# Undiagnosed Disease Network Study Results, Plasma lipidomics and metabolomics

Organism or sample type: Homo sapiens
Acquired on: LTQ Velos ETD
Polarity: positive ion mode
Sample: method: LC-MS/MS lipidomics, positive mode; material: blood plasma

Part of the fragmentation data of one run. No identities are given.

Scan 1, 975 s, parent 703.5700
184.0775 / 100 | 185.0449 / 19 | 684.6374 / 12 | 685.6329 / 5

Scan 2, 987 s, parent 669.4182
237.1418 / 10 | 253.1792 / 8 | 283.2782 / 69 | 284.3384 / 22 | 307.2603 / 9 | 311.3340 / 82 | 312.3530 / 38 | 323.1404 / 8 | 353.2347 / 10 | 369.2228 / 12 |
409.4119 / 8 | 423.2862 / 9 | 425.3542 / 12 | 439.4020 / 10 | 455.2832 / 8 | 481.3829 / 15 | 531.5184 / 13 | 539.2701 / 37 | 544.6835 / 8 | 551.3751 / 8 |
555.4729 / 8 | 569.5444 / 10 | 581.4494 / 11 | 609.4926 / 22 | 611.4291 / 100 | 650.5731 / 8 | 651.5944 / 29 | 652.6232 / 14

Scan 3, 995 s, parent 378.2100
85.0595 / 9 | 95.1131 / 10 | 99.0953 / 43 | 101.1059 / 22 | 109.1466 / 8 | 111.1284 / 20 | 113.0526 / 39 | 123.1599 / 28 | 125.1547 / 9 | 133.1601 / 10 |
137.0785 / 10 | 141.0858 / 13 | 157.0222 / 45 | 158.9853 / 11 | 171.1430 / 8 | 195.1611 / 13 | 236.8732 / 8 | 248.1003 / 23 | 290.3102 / 7 | 314.2604 / 8 |
318.2054 / 28 | 342.3566 / 10 | 343.2296 / 27 | 359.3842 / 35 | 360.3601 / 100 | 361.1971 / 92 | 363.1837 / 7 | 369.4242 / 12

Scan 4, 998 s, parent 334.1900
90.9851 / 7 | 97.1259 / 31 | 99.0719 / 18 | 101.0802 / 31 | 109.1480 / 10 | 111.1198 / 11 | 113.1278 / 24 | 115.1377 / 22 | 123.1303 / 13 | 125.1414 / 7 |
149.0796 / 16 | 153.1623 / 12 | 155.1113 / 7 | 157.1066 / 23 | 169.1404 / 18 | 171.1825 / 20 | 183.1957 / 10 | 193.0316 / 7 | 204.1738 / 14 | 215.2681 / 21 |
257.2817 / 8 | 271.1230 / 8 | 288.2601 / 9 | 298.3506 / 8 | 299.3061 / 17 | 306.2920 / 10 | 316.2302 / 37 | 317.2720 / 100

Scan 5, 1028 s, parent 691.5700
124.9999 / 3 | 184.0735 / 100 | 185.0771 / 27 | 186.0778 / 11

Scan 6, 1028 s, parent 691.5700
184.0629 / 100 | 185.0658 / 27 | 186.1150 / 8 | 672.6010 / 7 | 673.6475 / 11

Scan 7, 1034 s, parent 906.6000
311.3538 / 8 | 341.2272 / 10 | 355.0009 / 8 | 429.0838 / 15 | 502.3449 / 6 | 503.3953 / 12 | 506.5788 / 19 | 524.5047 / 15 | 526.3412 / 5 | 527.4609 / 9 |
601.4421 / 6 | 624.5021 / 5 | 625.4107 / 11 | 627.5326 / 47 | 628.5815 / 7 | 646.6760 / 10 | 650.4060 / 6 | 723.6511 / 7 | 775.6968 / 7 | 830.6143 / 55 |
844.5604 / 5 | 845.7139 / 24 | 846.5860 / 56 | 847.5865 / 100 | 848.5870 / 20 | 888.0256 / 9 | 888.8760 / 21 | 889.8058 / 37

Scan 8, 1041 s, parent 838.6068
311.1983 / 3 | 653.6387 / 12 | 778.6060 / 10 | 779.6535 / 7 | 780.6530 / 100 | 803.7324 / 5

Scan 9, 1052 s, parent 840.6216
502.3472 / 4 | 643.7789 / 3 | 655.6313 / 11 | 657.5457 / 6 | 780.8467 / 6 | 781.7268 / 14 | 782.6810 / 100 | 804.7794 / 3

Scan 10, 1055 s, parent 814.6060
115.1480 / 4 | 184.0734 / 100 | 341.3041 / 20 | 342.3100 / 14 | 342.7112 / 5 | 502.3290 / 26 | 503.3330 / 7 | 559.9917 / 6 | 628.5361 / 6 | 629.5450 / 26 |
631.5301 / 10 | 664.3019 / 5 | 673.5198 / 9 | 814.6025 / 12

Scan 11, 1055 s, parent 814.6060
502.5065 / 3 | 544.5254 / 5 | 627.6255 / 5 | 628.7238 / 11 | 629.6282 / 43 | 673.7079 / 10 | 754.6452 / 7 | 755.6478 / 5 | 756.6670 / 100

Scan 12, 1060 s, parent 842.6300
323.1778 / 3 | 464.3088 / 8 | 502.4616 / 13 | 526.3201 / 3 | 600.3159 / 15 | 656.7313 / 4 | 659.4506 / 4 | 680.5445 / 4 | 712.4962 / 5 | 745.5381 / 4 |
771.6393 / 8 | 779.7852 / 3 | 781.7452 / 3 | 782.7565 / 17 | 783.5477 / 22 | 784.7006 / 41 | 793.6584 / 4 | 798.5864 / 3 | 804.6629 / 100 | 805.7007 / 38 |
806.7343 / 10 | 810.6624 / 8 | 813.0554 / 4 | 824.7311 / 11 | 825.6866 / 14 | 828.7244 / 6

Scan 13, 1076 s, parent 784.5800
184.0370 / 100 | 185.0274 / 16 | 724.4834 / 17 | 725.4766 / 8

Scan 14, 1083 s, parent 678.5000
95.0854 / 4 | 109.1010 / 6 | 133.0865 / 4 | 184.0736 / 29 | 209.1922 / 5 | 210.1936 / 6 | 247.2058 / 4 | 253.2529 / 3 | 311.2947 / 5 | 323.2618 / 4 |
535.4729 / 8 | 536.4766 / 13 | 537.4786 / 100 | 678.5030 / 7

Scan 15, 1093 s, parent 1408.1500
686.6505 / 3 | 703.7423 / 89 | 704.5780 / 100 | 705.4832 / 21 | 717.6251 / 3 | 718.6362 / 4 | 886.7601 / 51 | 887.6600 / 71 | 888.5813 / 19

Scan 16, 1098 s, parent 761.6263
184.1363 / 96 | 441.4609 / 11 | 478.5544 / 14 | 502.3687 / 15 | 505.3462 / 28 | 519.6505 / 11 | 520.5550 / 15 | 522.3152 / 15 | 523.3232 / 56 | 524.5252 / 8 |
578.6411 / 42 | 593.5351 / 10 | 599.5949 / 14 | 620.6180 / 19 | 621.9957 / 12 | 622.8663 / 14 | 630.3782 / 15 | 634.2378 / 17 | 638.9265 / 10 | 702.5947 / 60 |
703.7911 / 32 | 719.9426 / 14 | 725.7109 / 10 | 732.7068 / 30 | 741.6183 / 21 | 743.7081 / 100 | 744.6820 / 48 | 752.2612 / 9

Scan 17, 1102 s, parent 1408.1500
686.6016 / 3 | 703.6627 / 94 | 704.6476 / 100 | 705.6960 / 16 | 717.6130 / 4 | 718.6425 / 5 | 886.7109 / 58 | 887.7106 / 87 | 888.7017 / 14

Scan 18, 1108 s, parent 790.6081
184.0735 / 21 | 262.2655 / 5 | 610.5898 / 10 | 628.6524 / 4 | 649.5663 / 3 | 730.5154 / 3 | 731.6860 / 4 | 732.6170 / 100

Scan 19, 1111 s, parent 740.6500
184.0332 / 100 | 185.0498 / 18 | 186.0747 / 6 | 599.5676 / 3 | 710.8036 / 9 | 721.7853 / 4 | 722.8288 / 10

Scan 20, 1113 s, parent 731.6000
184.0735 / 100 | 185.0771 / 25 | 186.0777 / 11

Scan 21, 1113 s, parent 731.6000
184.0446 / 100 | 185.0796 / 32 | 186.1159 / 10 | 713.6360 / 23

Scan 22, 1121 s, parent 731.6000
184.0735 / 100 | 185.0771 / 26 | 186.0776 / 10

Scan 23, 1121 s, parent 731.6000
184.0423 / 100 | 185.0599 / 26 | 186.0541 / 11 | 713.6989 / 19

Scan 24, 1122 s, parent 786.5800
124.9998 / 3 | 184.0736 / 100 | 185.0772 / 34 | 186.0779 / 33 | 187.0813 / 6 | 645.4854 / 4

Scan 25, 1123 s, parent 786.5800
184.0383 / 100 | 185.0541 / 43 | 186.0788 / 40 | 187.0582 / 7 | 645.4874 / 16 | 743.5330 / 19

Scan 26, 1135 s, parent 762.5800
124.9998 / 4 | 184.0735 / 100 | 185.0771 / 46 | 186.0778 / 45 | 187.0814 / 9

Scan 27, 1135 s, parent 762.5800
184.0903 / 100 | 185.0882 / 46 | 186.0927 / 45 | 187.0965 / 10

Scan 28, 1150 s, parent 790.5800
184.0395 / 100 | 502.3790 / 4 | 550.3799 / 12 | 605.6002 / 8 | 649.6249 / 12

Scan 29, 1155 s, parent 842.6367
146.9818 / 40 | 184.0733 / 44 | 455.2554 / 4 | 513.2396 / 5 | 637.5212 / 21 | 659.5014 / 100 | 783.4944 / 10

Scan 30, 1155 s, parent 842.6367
659.7108 / 15 | 783.6110 / 100 | 784.7244 / 36

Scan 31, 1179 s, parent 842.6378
184.1106 / 16 | 462.5379 / 8 | 550.4907 / 4 | 767.7540 / 3 | 782.7347 / 19 | 783.6708 / 79 | 784.7334 / 100

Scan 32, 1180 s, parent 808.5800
184.0480 / 54 | 624.5322 / 16 | 625.5455 / 6 | 628.6170 / 3 | 747.7394 / 12 | 748.5470 / 100 | 749.5127 / 29

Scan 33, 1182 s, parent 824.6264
124.9986 / 3 | 162.9557 / 12 | 164.9538 / 5 | 184.0734 / 100 | 185.0771 / 20 | 186.0786 / 7 | 198.0899 / 7 | 765.4672 / 6

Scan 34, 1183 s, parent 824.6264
184.0202 / 11 | 544.3434 / 28 | 641.5413 / 6 | 764.5690 / 13 | 765.5292 / 100 | 766.6624 / 23 | 792.6816 / 14

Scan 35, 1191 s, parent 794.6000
184.1085 / 97 | 185.0349 / 15 | 526.3808 / 4 | 527.3606 / 7 | 611.5432 / 21 | 613.6479 / 4 | 735.5065 / 100

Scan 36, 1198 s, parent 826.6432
184.1327 / 25 | 302.1069 / 6 | 462.4877 / 5 | 464.4104 / 8 | 487.3124 / 5 | 520.3798 / 4 | 522.4739 / 4 | 538.4067 / 4 | 546.4725 / 5 | 641.6674 / 9 |
642.4316 / 5 | 643.7371 / 7 | 652.3713 / 4 | 752.4659 / 10 | 764.6790 / 5 | 765.6808 / 6 | 766.7819 / 12 | 767.6440 / 68 | 768.6623 / 65 | 790.7674 / 7 |
792.6516 / 5 | 794.8126 / 12 | 797.1346 / 8 | 808.8494 / 6 | 809.9282 / 11 | 817.7805 / 4 | 818.5402 / 6 | 826.6526 / 100

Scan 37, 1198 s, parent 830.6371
146.9820 / 12 | 184.0738 / 11 | 646.5527 / 13 | 647.4416 / 6 | 647.5581 / 100 | 771.5512 / 25

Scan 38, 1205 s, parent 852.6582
184.2313 / 5 | 283.3532 / 5 | 311.3525 / 5 | 490.5186 / 14 | 491.6914 / 4 | 495.5754 / 4 | 545.5269 / 5 | 661.5783 / 5 | 668.7548 / 6 | 669.7207 / 11 |
673.0767 / 4 | 711.7640 / 11 | 722.4336 / 4 | 735.4711 / 25 | 749.7511 / 5 | 792.5953 / 38 | 793.7742 / 85 | 794.7475 / 100 | 808.7709 / 4 | 816.8790 / 8 |
817.8333 / 6 | 818.8346 / 5 | 820.8041 / 5 | 822.5624 / 5 | 832.8033 / 13 | 833.7389 / 13 | 834.8651 / 22 | 835.8704 / 11

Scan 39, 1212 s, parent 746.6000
184.1039 / 100 | 185.0680 / 22 | 186.0648 / 5 | 386.3177 / 6 | 481.3043 / 3 | 605.5878 / 14 | 623.5995 / 6 | 703.5729 / 79

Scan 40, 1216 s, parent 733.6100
184.0734 / 100 | 185.0771 / 27 | 186.0778 / 10

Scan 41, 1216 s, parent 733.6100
184.0414 / 100 | 185.0436 / 33 | 186.1346 / 12 | 715.6820 / 22

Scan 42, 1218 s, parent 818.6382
184.1224 / 16 | 551.3819 / 3 | 758.7596 / 4 | 759.6091 / 56 | 760.6982 / 100 | 801.7245 / 4

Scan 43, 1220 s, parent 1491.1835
731.6665 / 56 | 760.6738 / 81 | 774.6676 / 9 | 943.6967 / 100

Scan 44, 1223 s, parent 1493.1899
731.6644 / 36 | 732.6863 / 54 | 733.6384 / 28 | 746.8199 / 3 | 760.6624 / 55 | 761.6615 / 82 | 762.6406 / 40 | 774.6724 / 6 | 775.7592 / 12 | 776.7217 / 6 |
943.7610 / 51 | 944.7502 / 100 | 945.7546 / 66

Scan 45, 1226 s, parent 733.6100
184.0735 / 100 | 185.0771 / 26 | 186.0778 / 11

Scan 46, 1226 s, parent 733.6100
184.0375 / 100 | 185.0635 / 29 | 186.0330 / 13 | 715.7014 / 15

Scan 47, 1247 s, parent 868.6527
502.3897 / 6 | 506.4657 / 3 | 584.4929 / 4 | 808.7756 / 13 | 809.6804 / 16 | 810.7432 / 100

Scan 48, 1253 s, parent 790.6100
125.0000 / 3 | 184.0736 / 100 | 185.0772 / 41 | 186.0779 / 41 | 187.0815 / 8

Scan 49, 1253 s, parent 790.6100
184.0496 / 100 | 185.0337 / 40 | 186.0177 / 36 | 187.0927 / 5

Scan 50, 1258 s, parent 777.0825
184.0620 / 100 | 185.0867 / 27 | 186.1271 / 6 | 387.3958 / 12 | 390.3160 / 35 | 416.4463 / 11 | 418.3926 / 9 | 522.4659 / 18 | 635.6150 / 9 | 652.6956 / 10 |
744.6566 / 8 | 758.6020 / 12 | 759.6263 / 5

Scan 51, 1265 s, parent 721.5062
184.1975 / 100 | 186.1336 / 5 | 253.1362 / 5 | 330.3611 / 6 | 360.1683 / 4 | 389.1121 / 5 | 409.2090 / 7 | 417.2585 / 4 | 464.2836 / 4 | 465.3559 / 5 |
479.7284 / 10 | 481.2731 / 7 | 517.3207 / 4 | 518.2737 / 4 | 535.7093 / 4 | 575.5815 / 15 | 578.0278 / 8 | 580.4750 / 16 | 589.1468 / 12 | 597.7142 / 16 |
633.2886 / 5 | 636.4463 / 4 | 642.7380 / 5 | 659.7144 / 6 | 663.5782 / 12 | 686.5076 / 6 | 703.5057 / 6 | 704.7164 / 6
